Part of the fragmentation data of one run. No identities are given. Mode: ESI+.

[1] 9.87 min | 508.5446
Main peaks [above 20% of base peak]: 508.5418
Other peaks [below 20%]: 256.2550; 284.2916; 176.0491; 184.8810; 488.8074; 174.0527; 221.1323; 354.3963; 379.1935; 218.0832; 146.9962; 168.0260; 273.1787; 130.1055; 346.7844; 503.9006; 191.9260; 411.2379; 433.3034; 253.0851; 244.8391; 166.9993; 189.0095; 242.8368; 275.0845; 377.1852; 438.3915; 135.1054; 265.9005; 321.1371; 490.5318; 228.8915; 257.2496; 341.3564; 285.2925

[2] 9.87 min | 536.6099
Main peaks [above 20% of base peak]: 536.6098
Other peaks [below 20%]: 284.2895; 283.2709; 282.2714; 534.5657; 85.0102; 339.0940; 299.2979; 128.1355; 125.0686; 256.2548; 284.3281; 520.5413; 296.3345; 285.2966; 90.9551; 269.2891; 286.2982; 286.8400; 263.2361; 317.9849; 242.8368; 279.1915; 346.7769; 393.3284; 230.9111; 283.8278; 302.7997; 311.2781; 136.1079; 270.3094; 298.2746; 521.5316; 534.6008; 203.1207; 296.9748

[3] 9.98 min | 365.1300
Main peaks [above 20% of base peak]: 184.8758; 111.0773; 322.1386; 138.1215; 174.0971; 168.0258; 322.1671; 149.0108; 321.1261; 134.9944; 152.0476; 309.1630; 229.0959; 249.2383; 183.1759; 258.1420; 344.2196; 347.2099; 241.1388; 185.1183; 134.0582

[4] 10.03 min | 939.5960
Main peaks [above 20% of base peak]: 939.5986; 694.3680; 768.4813; 471.2359; 527.2964; 415.1760
Other peaks [below 20%]: 750.4265; 528.2939; 416.1640; 638.2950; 675.3484; 772.5115; 306.9164; 581.2328; 584.3709; 695.3790; 733.4016; 639.4387; 472.2466; 241.0959; 231.1983; 637.2896; 316.2079; 527.3817; 298.9584; 685.6338; 253.1804; 810.7559; 847.5717; 845.5588; 350.8872; 519.0151; 795.5059; 324.2154; 564.2239; 582.2376

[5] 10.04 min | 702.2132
Main peaks [above 20% of base peak]: 184.0632; 355.0692; 371.0937; 359.0204; 117.0760
Other peaks [below 20%]: 429.0802; 185.0647; 356.0765; 297.0721; 299.0555; 223.0535; 213.1092; 226.9446; 274.9164; 495.4490; 115.0582; 233.0094; 224.0748; 643.5245; 158.9544; 286.9984; 504.9366; 134.0607; 261.2402; 372.0965; 225.0381; 241.1329; 388.3257; 145.0742; 359.0576; 685.5401; 641.2419; 364.2655; 463.6783; 489.0581; 585.5166

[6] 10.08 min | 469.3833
Main peaks [above 20% of base peak]: 469.3824; 466.5316; 467.5417
Other peaks [below 20%]: 341.2941; 184.8798; 134.0077; 149.0110; 137.9652; 163.0866; 186.0556; 98.9651; 134.9830; 297.8217; 193.0183; 147.0022; 242.8338; 199.9401; 467.4950; 296.9132; 210.0555; 364.1744; 442.4301; 182.8937; 302.1878; 411.1654; 273.1656; 195.9599; 467.5121; 467.8484; 297.3279; 331.0196; 435.4165; 292.1165; 467.3239; 254.0796; 352.0948

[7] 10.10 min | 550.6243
Main peaks [above 20% of base peak]: 550.6220; 548.5733
Other peaks [below 20%]: 506.5639; 237.1392; 509.5399; 270.3090; 548.6015; 508.5479; 119.0720; 363.1618; 283.1815; 204.0566; 244.8296; 379.2512; 396.1639; 534.6876; 235.1992; 162.0395; 267.2543; 268.2687; 298.3052; 534.5624; 143.1123; 206.8835; 134.9852; 216.9160; 407.3043; 151.9888; 195.9597; 171.1247; 254.2694; 306.1364; 443.2829; 535.5546; 411.2496; 522.5712

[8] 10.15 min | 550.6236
Main peaks [above 20% of base peak]: 550.6223
Other peaks [below 20%]: 548.5870; 509.5450; 298.3068; 184.8856; 508.5422; 466.5369; 256.7160; 534.5605; 216.9071; 89.0427; 233.0181; 150.9976; 275.0312; 174.0891; 456.4713; 215.0402; 325.3146; 535.5702; 302.7957; 313.1147; 313.2589; 266.2730; 120.9713; 158.9490; 119.0546; 270.2715; 144.9159; 240.1056; 421.8507; 282.2752; 282.3022; 465.3183; 466.7903; 185.8736; 161.0791

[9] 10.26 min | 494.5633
Main peaks [above 20% of base peak]: 494.5632
Other peaks [below 20%]: 242.8364; 184.8755; 365.1560; 140.1264; 84.0758; 242.2773; 143.0884; 182.8879; 375.2468; 434.7107; 134.9871; 87.0256; 205.0914; 233.1030; 171.0699; 191.0481; 353.4382; 382.7081; 459.2361; 294.9086; 298.2947; 283.2515; 309.0909; 210.0781; 408.4427; 210.8742; 455.3124; 94.0451; 149.9976; 253.0945; 176.0619; 226.2520; 331.1599; 184.8180; 254.8115

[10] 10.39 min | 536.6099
Main peaks [above 20% of base peak]: 536.6110; 282.2708
Other peaks [below 20%]: 284.2859; 281.2855; 492.5438; 534.5486; 89.0443; 518.3900; 284.3216; 254.2822; 295.9034; 499.2568; 270.3070; 246.2065; 218.1036; 392.1464; 352.3781; 254.9293; 283.2776; 313.3050; 509.5253; 279.1881; 185.1400; 233.0062; 299.0200; 309.1422; 155.0508; 196.9657; 174.0579; 285.2889; 352.8372; 533.4935; 273.0931; 299.2988; 508.4803; 109.0561

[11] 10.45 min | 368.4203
Main peaks [above 20% of base peak]: 368.4187
Other peaks [below 20%]: 197.1099; 268.2527; 119.0656; 200.1925; 195.1147; 127.0261; 327.6679; 256.2548; 123.1041; 237.0965; 158.1782; 166.1116; 182.1818; 228.2243; 176.0465; 324.3119; 331.7360; 299.2092; 312.2188; 104.9879; 210.0295; 351.2037; 107.0432; 258.8773

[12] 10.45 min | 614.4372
Main peaks [above 20% of base peak]: 614.4406; 174.1182; 597.5623; 176.0570; 127.1314; 204.1022; 352.8971; 227.1953; 109.0583; 612.6625; 502.3148; 299.3192; 258.9925; 145.0406; 134.0583; 383.1950; 201.0942; 267.0818; 221.1353; 504.3116
Other peaks [below 20%]: 485.5516; 179.0531; 415.1818; 415.1008; 558.3790; 311.3307; 310.3108; 345.1573; 346.9768; 373.9508; 136.0917; 208.8758; 217.0802; 330.1267; 369.1762; 390.2278

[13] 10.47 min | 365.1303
Main peaks [above 20% of base peak]: 184.8663; 199.1760; 297.1424; 323.2099; 152.0427; 153.9806; 282.0853; 297.1801; 349.1351; 284.2832; 363.2072; 129.8628; 160.0187; 295.1787; 345.1755; 338.3253; 227.0154; 224.1251; 256.2673; 307.1842

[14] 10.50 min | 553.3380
Main peaks [above 20% of base peak]: 497.2756; 550.6214; 551.6255; 498.2791
Other peaks [below 20%]: 499.2717; 509.5425; 535.5513; 282.3165; 508.5384; 441.2156; 298.3000; 515.2902; 96.0708; 534.5443; 161.1168; 440.4907; 354.8857; 241.2712; 298.3387; 87.0274; 220.9160; 478.4887; 495.5652; 535.6203; 299.0503; 310.3030; 500.2791; 323.1486; 343.6512; 109.0580; 209.1023; 295.0860; 337.1046; 551.2692; 142.9242; 184.8719

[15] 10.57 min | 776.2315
Main peaks [above 20% of base peak]: 355.0653; 371.0952; 429.0860; 359.0247; 223.0542; 299.0515; 297.0756; 360.0261; 356.0657; 285.0008; 357.0588; 361.2715; 336.3319; 225.0524; 343.2061; 415.0295; 445.2398; 503.0925
Other peaks [below 20%]: 203.1687; 286.2273; 368.9392; 372.0951; 445.1190; 159.1046; 300.0579; 184.0585; 463.2393; 287.9756; 184.8831; 142.9269; 239.0894; 758.5363; 123.9194; 149.0788; 167.0460; 361.9619

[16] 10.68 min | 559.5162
Main peaks [above 20% of base peak]: 559.5154
Other peaks [below 20%]: 220.9433; 146.9962; 208.9132; 169.1929; 270.3048; 490.5848; 162.9901; 233.0145; 557.4291; 177.0821; 196.9547; 226.9378; 227.9451; 222.9691; 288.1479; 353.1550; 162.0448; 176.0334; 543.3234; 239.2258; 321.9178; 451.3560; 196.8543; 378.9807; 118.0784; 385.4595; 195.9571; 411.0163; 98.9018; 228.1913; 414.2630; 415.0240; 434.7407; 489.4846; 216.9140

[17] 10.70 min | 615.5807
Main peaks [above 20% of base peak]: 615.5785
Other peaks [below 20%]: 559.5180; 110.0583; 187.8883; 111.0589; 244.9767; 216.9930; 253.9155; 272.0241; 284.8980; 490.2911; 505.2820; 132.9744; 177.1143; 322.1399; 90.9611; 133.0707; 204.0972; 226.9384; 471.4210; 281.0523; 486.8681; 613.3387; 158.9523; 227.1914; 134.0081; 469.2697; 337.1028; 613.5209; 443.2512; 167.0391; 218.9125; 272.7624; 358.9024; 162.9855; 165.1015

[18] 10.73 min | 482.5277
Main peaks [above 20% of base peak]: 480.5122; 482.5241
Other peaks [below 20%]: 254.2754; 228.2296; 284.2873; 258.2673; 465.5261; 257.2556; 226.2438; 285.2951; 477.3956; 366.0248; 464.5276; 286.3048; 256.2536; 255.2791; 85.0837; 283.3094; 360.0893; 184.8848; 114.0794; 186.8784; 124.0724; 229.2319; 162.0439; 176.0547; 268.2499; 97.0814; 277.9676; 424.4693; 364.3039; 147.0013; 340.2120; 226.2049; 416.5122; 449.1251

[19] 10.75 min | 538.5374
Main peaks [above 20% of base peak]: 282.2727; 536.6105; 299.2988
Other peaks [below 20%]: 536.5750; 283.2720; 281.2868; 300.3018; 285.2904; 134.9867; 90.9569; 176.0542; 284.2915; 254.2359; 310.3155; 111.1024; 298.3086; 181.2249; 281.9784; 256.2491; 82.9330; 536.4587; 493.5489; 177.1004; 311.2966; 113.1171; 100.0558; 138.1238; 177.0739; 184.8767; 206.8892; 281.8549; 255.7837; 359.3492; 492.5460; 198.8506; 338.4057

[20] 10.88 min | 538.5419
Main peaks [above 20% of base peak]: 282.2719; 536.6091; 536.5778; 283.2750
Other peaks [below 20%]: 299.2976; 282.3056; 281.2841; 270.3022; 520.5521; 283.3194; 269.2941; 438.2247; 268.9530; 231.9725; 218.9109; 310.3074; 167.0223; 196.1629; 493.5463; 109.0872; 206.8851; 309.2889; 295.8964; 450.5161; 300.3552; 508.5357; 190.0357; 301.3138; 341.1211; 208.9532; 203.0044; 296.3343; 397.1855; 207.1896; 362.1510; 494.0335

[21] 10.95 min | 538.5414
Main peaks [above 20% of base peak]: 536.5745; 282.2693; 536.6079; 283.2758
Other peaks [below 20%]: 492.5426; 299.2965; 281.2860; 267.2890; 134.0072; 190.0070; 280.2147; 417.2530; 104.0160; 260.1351; 281.3306; 352.3921; 162.9870; 485.2874; 146.8969; 285.3192; 175.0371; 298.3011; 324.3109; 285.1581; 144.8415; 240.2578; 176.0538; 187.8191; 103.9897; 252.2551; 285.2756; 388.6808; 402.2998; 254.2771; 372.1489; 196.1959

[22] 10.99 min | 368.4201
Main peaks [above 20% of base peak]: 368.4205
Other peaks [below 20%]: 213.1049; 299.1509; 324.3157; 325.3224; 134.9900; 109.0853; 178.0783; 97.0578; 212.1063; 85.0836; 230.1325; 186.8918; 103.9880; 324.1689; 226.0671; 172.1042; 183.0954; 350.8947; 325.1683; 176.0598; 251.1254; 312.3138; 351.9382; 262.8461; 162.9901; 353.9849

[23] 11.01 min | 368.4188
Main peaks [above 20% of base peak]: 368.4188
Other peaks [below 20%]: 175.0269; 176.0538; 216.1905; 324.3225; 148.0005; 213.1075; 325.3174; 251.0557; 134.9851; 155.0482; 228.1670; 212.9957; 162.0369; 195.9652; 233.0243; 190.0411; 140.8830; 154.0817; 283.1246; 366.2444; 165.0599; 215.0957; 162.9797; 345.0610; 185.8764; 153.9880

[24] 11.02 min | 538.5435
Main peaks [above 20% of base peak]: 536.6115; 536.5767; 299.3017; 282.2722; 281.2871; 300.3002
Other peaks [below 20%]: 538.5389; 283.2755; 372.1535; 223.1113; 492.5483; 520.5425; 125.1218; 508.5741; 190.0986; 205.8810; 469.3323; 535.5536; 205.0318; 295.1855; 190.0082; 259.3251; 495.5544; 224.1012; 253.2623; 250.1084; 276.9833; 409.9846; 210.9061; 442.7514; 255.9491; 439.0281; 242.8335; 509.5429; 123.0246; 431.0547

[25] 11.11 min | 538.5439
Main peaks [above 20% of base peak]: 536.6030; 299.2976; 282.2720; 281.2861; 283.2714; 216.9098; 176.0530
Other peaks [below 20%]: 190.0052; 216.9655; 147.0031; 492.5532; 158.9533; 282.3145; 369.8441; 284.2842; 180.2278; 191.0205; 538.5383; 439.5025; 89.0479; 271.2647; 276.8639; 190.9985; 235.0830; 508.5511; 302.0418; 254.2684; 483.3889; 535.5555; 134.9886; 310.3031; 302.0073; 325.3143; 499.2914; 193.0702; 194.8616

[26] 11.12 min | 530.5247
Main peaks [above 20% of base peak]: 530.5248; 528.5418
Other peaks [below 20%]: 87.9574; 172.0242; 382.1714; 203.1316; 140.9583; 208.8719; 90.9568; 241.0397; 176.0544; 287.0852; 150.9633; 190.0048; 208.8983; 259.9366; 362.9492; 472.3340; 135.0797; 158.9502; 249.1659; 320.8550; 519.4668; 300.0792; 437.4795; 169.0167; 283.2581; 255.9679; 385.0995; 487.3000; 83.1069; 258.9408; 227.1858; 233.0544; 283.1711; 368.2593

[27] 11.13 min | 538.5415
Main peaks [above 20% of base peak]: 536.6065; 299.2988; 282.2736; 281.2877
Other peaks [below 20%]: 508.5371; 254.2786; 299.3461; 538.5353; 313.1567; 268.2912; 300.3016; 164.0448; 423.8904; 200.9424; 286.8966; 124.0055; 175.9459; 190.0025; 233.0102; 311.3125; 481.2193; 326.2581; 373.1432; 401.0014; 281.3242; 434.8805; 198.8460; 216.9171; 218.9099; 411.9750; 391.7088; 235.0770; 246.8553; 342.9258; 535.5441; 284.2762

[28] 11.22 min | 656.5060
Main peaks [above 20% of base peak]: 225.0678; 207.0550; 216.9114
Other peaks [below 20%]: 264.1173; 243.0739; 208.0634; 206.8865; 133.0519; 226.9418; 225.0995; 493.5385; 492.5386; 197.0740; 653.5069; 278.9557; 527.4499; 161.0415; 338.8817; 436.0056; 145.0478; 491.5361; 519.8939; 152.0649; 268.3015; 179.0641; 226.0661; 415.3600; 137.0419; 297.3311; 451.9388; 476.8823; 128.9357; 252.8672; 149.0789; 359.8284; 467.3335

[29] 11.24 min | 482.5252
Main peaks [above 20% of base peak]: 482.5270; 480.5078; 254.2749; 464.5114
Other peaks [below 20%]: 184.8748; 465.5109; 317.1695; 230.2315; 480.4367; 226.2388; 87.9593; 145.9180; 140.8876; 226.2101; 354.3619; 243.2796; 90.9550; 299.0127; 144.1272; 258.2759; 340.3538; 427.1465; 139.8371; 88.0581; 282.8134; 221.9190; 294.1274; 196.1237; 219.9068; 277.0659; 282.2912; 367.3521; 212.9985; 245.8601; 80.9263; 369.3704

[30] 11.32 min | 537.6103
Main peaks [above 20% of base peak]: 282.2736; 537.6109; 299.0533; 299.2990
Other peaks [below 20%]: 167.0452; 107.9480; 206.8832; 301.0494; 300.0598; 281.2851; 268.2925; 269.2951; 535.5609; 299.0977; 149.0314; 344.9729; 508.5377; 284.2776; 300.3084; 216.9070; 236.2183; 192.2094; 270.3073; 261.0629; 359.0287; 195.0865; 223.9731; 483.5333; 534.5571; 223.8779; 345.9696; 121.0849; 285.3229; 176.0448; 210.8799; 232.7934

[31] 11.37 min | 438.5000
Main peaks [above 20% of base peak]: 438.4984
Other peaks [below 20%]: 335.9931; 107.0329; 186.2114; 106.0479; 134.9853; 148.0732; 184.9697; 132.9671; 394.4844; 242.0939; 210.0353; 428.7964; 259.9564; 278.9756; 108.0742; 376.3149; 316.1265; 151.9938; 213.9749; 216.9924; 98.0750; 433.8994; 162.0371; 185.0508; 208.7522; 168.0853; 160.0214

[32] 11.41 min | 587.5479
Main peaks [above 20% of base peak]: 587.5455
Other peaks [below 20%]: 83.0617; 185.8820; 200.9420; 217.9246; 80.9300; 157.1073; 421.2390; 162.9827; 250.8732; 82.9258; 184.8723; 327.8117; 585.3983; 211.9295; 303.2979; 161.0667; 383.0237; 452.9958; 134.0053; 248.9592; 312.3346; 201.9945; 227.0215; 350.2952; 295.0798; 323.1743; 134.9922; 354.8940; 405.2009; 243.9254; 251.0023; 311.3131; 218.0684; 529.4194; 411.2014

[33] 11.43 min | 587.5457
Main peaks [above 20% of base peak]: 587.5482
Other peaks [below 20%]: 162.9847; 134.0327; 253.0660; 508.5379; 153.1133; 246.9710; 250.0642; 347.1948; 103.9959; 256.9453; 328.0309; 330.9791; 368.9464; 527.3851; 228.9362; 219.9097; 233.0150; 323.1524; 372.8324; 254.8116; 324.2362; 218.9085; 330.8634; 448.2856; 158.9515; 239.0224; 188.9381; 235.1441; 384.8500; 465.2282; 226.9433; 258.1002; 275.9155; 344.2193; 385.3260

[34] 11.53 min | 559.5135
Main peaks [above 20% of base peak]: 559.5122
Other peaks [below 20%]: 216.9104; 283.2110; 136.0773; 369.0032; 90.9576; 190.0085; 283.0437; 87.9592; 213.0940; 217.0737; 268.9524; 176.0881; 233.0208; 535.9651; 158.9526; 557.2504; 259.8050; 449.1524; 556.5795; 162.9921; 165.0060; 177.1053; 227.0867; 359.9442; 264.1876; 305.2354; 353.2285; 384.9899; 264.2619; 361.0048; 175.0213; 226.9451; 256.2889; 341.8219; 227.1946

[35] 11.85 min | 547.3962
Main peaks [above 20% of base peak]: 305.1292; 193.0011; 275.8434; 226.9377; 243.2025; 284.2835; 311.1659
Other peaks [below 20%]: 109.0583; 304.8961; 226.2434; 512.4104; 175.0298; 353.2520; 473.4504; 206.8789; 545.5404; 214.0912; 244.0900; 477.2472; 508.5457; 208.9017; 361.1344; 427.1596; 438.6538; 220.0015; 210.0497; 282.2926; 332.1344; 545.3530; 255.9112; 299.1130; 303.2599; 176.2285; 233.0154; 323.1467; 226.0401

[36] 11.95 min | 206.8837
Main peaks [above 20% of base peak]: 150.0527; 124.0714
Other peaks [below 20%]: 148.0744; 107.0543; 186.0849; 134.0717; 204.2267; 109.0259; 190.0874; 179.1218; 120.0632; 165.1031; 119.0436; 72.9037; 136.0936; 205.1340; 84.0430; 151.1001; 137.0742; 149.0809; 125.0816; 149.0639; 188.0972; 121.0696; 123.0553; 161.0134; 177.0498; 105.9370; 163.1115

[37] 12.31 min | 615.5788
Main peaks [above 20% of base peak]: 615.5798; 356.0679
Other peaks [below 20%]: 357.0708; 216.9098; 241.0852; 134.9845; 226.9443; 299.0545; 147.0782; 235.9470; 352.8952; 109.0624; 282.2124; 158.9490; 452.6575; 161.9334; 176.0122; 227.0305; 613.3171; 167.0404; 206.8841; 280.7782; 358.0701; 417.0170; 196.8598; 218.9123; 362.9159; 321.3829; 403.2586; 263.0039; 344.8583; 479.4732; 613.4501; 291.0335; 301.0571; 107.9502

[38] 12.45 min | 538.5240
Main peaks [above 20% of base peak]: 264.2614; 282.2723; 536.6053; 283.2718
Other peaks [below 20%]: 265.2600; 535.5485; 284.2805; 254.2386; 252.2616; 81.0480; 374.2002; 134.0788; 82.9258; 113.1107; 269.7293; 254.2756; 278.2386; 401.2843; 250.2498; 362.9911; 285.2949; 103.9919; 185.0316; 208.1922; 216.9101; 232.1419; 296.3135; 250.9989; 280.8810; 166.0652; 135.0752; 80.9269; 175.0269; 279.2442; 299.3062; 133.0724

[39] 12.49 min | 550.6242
Main peaks [above 20% of base peak]: 550.6233
Other peaks [below 20%]: 254.2741; 548.5823; 282.3099; 80.9281; 216.9096; 323.1419; 492.5405; 210.8570; 508.5420; 198.2119; 299.3064; 385.2131; 298.3033; 295.8941; 282.2738; 517.4938; 134.0006; 152.9550; 176.0529; 284.2873; 297.3275; 299.3465; 534.5595; 170.1742; 271.2400; 285.2896; 426.4158; 496.4975; 172.9814; 133.0724; 266.2732; 242.2483; 280.3051; 296.2931; 497.5035

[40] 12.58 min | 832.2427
Main peaks [above 20% of base peak]: 355.0654; 299.0545; 166.0851; 356.0685; 239.0867; 415.0541; 300.0597; 418.9921; 359.0217
Other peaks [below 20%]: 430.0811; 429.0885; 218.9174; 243.2053; 361.0205; 764.6856; 226.9416; 216.9109; 284.0317; 444.1789; 358.0596; 184.0641; 222.0731; 829.6098; 167.0890; 489.0633; 582.8417; 252.1088; 358.9649; 295.1068; 404.7325; 582.7601; 620.8569; 770.5844; 200.9361; 417.0351; 390.7890

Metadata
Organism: Homo sapiens
MS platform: maXis
Preparation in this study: Sputum thawed, extracted with ethyl acetate/methanol or ethanol, diluted in methanol with ampicillin standard; UPLC Kinetex C18 column, 0.1% formic acid water/acetonitrile gradient, Bruker maXis impact qTOF.
This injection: material: sputum; method: C18 reversed-phase, positive ESI, maXis qTOF
Study: Cross Sectional CF Sputum Samples
